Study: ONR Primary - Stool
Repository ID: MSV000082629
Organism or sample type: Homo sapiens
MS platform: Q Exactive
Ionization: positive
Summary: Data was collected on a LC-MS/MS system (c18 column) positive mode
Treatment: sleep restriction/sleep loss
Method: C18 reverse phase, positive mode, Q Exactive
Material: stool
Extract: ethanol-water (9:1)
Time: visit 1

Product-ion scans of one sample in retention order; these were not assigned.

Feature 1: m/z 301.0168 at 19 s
# M/Z | I(rel)
301.0149 | 57
228.9957 | 151
216.9961 | 166
210.9852 | 76
199.9868 | 75
198.9851 | 1000
180.9746 | 93
70.0655 | 61

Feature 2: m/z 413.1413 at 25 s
# M/Z | I(rel)
413.1413 | 1000
250.0816 | 113
164.0270 | 69
153.8985 | 68
136.1307 | 66
84.0809 | 111
75.0234 | 74
72.8792 | 69
71.9315 | 63
62.9629 | 61

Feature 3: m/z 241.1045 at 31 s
# M/Z | I(rel)
241.1043 | 1000
220.1086 | 137
156.0769 | 193
110.0714 | 216
108.9153 | 111
93.9211 | 117
89.9798 | 128
84.0808 | 300
83.0603 | 143
80.9990 | 136
77.9445 | 111
62.9214 | 123
54.9205 | 99

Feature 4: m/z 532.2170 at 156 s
# M/Z | I(rel)
474.1487 | 105
473.1428 | 1000
342.1093 | 85
275.0903 | 141
265.0852 | 71
221.9889 | 72

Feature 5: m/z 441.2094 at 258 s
# M/Z | I(rel)
267.1191 | 912
211.0944 | 646
197.0777 | 1000
168.1292 | 452
93.0705 | 466
74.9582 | 402

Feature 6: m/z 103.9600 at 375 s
# M/Z | I(rel)
62.9294 | 1000

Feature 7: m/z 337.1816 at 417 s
# M/Z | I(rel)
337.1820 | 1000
335.1654 | 803
333.1500 | 93
269.0277 | 62
209.2012 | 63
170.8166 | 65
145.8634 | 58
131.0779 | 54
103.1026 | 54
100.8889 | 56
90.9477 | 117
72.9373 | 59
71.0859 | 55

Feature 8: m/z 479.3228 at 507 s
# M/Z | I(rel)
479.3219 | 1000
407.3764 | 56
371.8051 | 65
311.1357 | 126
124.9374 | 310

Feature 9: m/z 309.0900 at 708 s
# M/Z | I(rel)
309.0872 | 92
269.0644 | 47
268.0613 | 1000
229.0142 | 118
228.0195 | 108
227.0348 | 134
210.0087 | 39
204.0188 | 52
90.9768 | 81

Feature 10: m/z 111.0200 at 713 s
# M/Z | I(rel)
106.9626 | 31
98.0071 | 146
97.0094 | 528
96.0092 | 94
90.9476 | 45
89.0018 | 229
88.9523 | 184
88.0042 | 1000
87.0040 | 862
83.0603 | 34
77.9988 | 73
72.9373 | 86
71.9294 | 55
70.9420 | 512
69.9342 | 55
69.0450 | 42
